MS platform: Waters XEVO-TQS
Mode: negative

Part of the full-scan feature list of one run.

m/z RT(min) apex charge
257.679 2.55 3.4e6 -
257.807 2.55 2.4e6 -
225.541 2.59 3.9e6 -
225.925 2.59 3.9e6 -
257.551 2.59 3.9e6 -
257.743 2.59 3.9e6 -
225.413 2.59 3.7e6 -
257.423 2.59 3.4e6 -
225.477 2.59 3.3e6 -
225.349 2.59 3.0e6 -
226.117 2.59 2.8e6 -
297.498 2.59 2.8e6 -
221.764 2.64 4.1e6 -
225.989 2.64 4.0e6 -
224.133 2.64 3.6e6 -
225.861 2.64 3.4e6 -
477.763 2.64 3.3e6 -
128.101 2.64 2.7e6 -
223.172 2.64 2.5e6 -
225.221 2.64 2.4e6 -
451.070 2.64 2.3e6 -
221.252 2.64 2.2e6 -
222.020 2.68 3.8e6 -
225.605 2.68 3.6e6 -
365.227 2.68 3.5e6 -
127.717 2.68 3.5e6 -
221.380 2.68 3.1e6 -
151.341 2.68 2.9e6 -
365.419 2.68 2.1e6 -
450.942 2.72 3.1e6 -
478.659 2.72 3.0e6 -
62.155 2.72 2.7e6 -
126.308 2.72 1.7e6 -
451.198 2.77 3.4e6 -
147.179 2.77 3.3e6 -
365.163 2.77 2.4e6 -
283.798 2.81 4.3e6 -
61.963 2.81 3.1e6 -
451.006 2.81 2.1e6 -
326.369 2.81 1.6e6 -
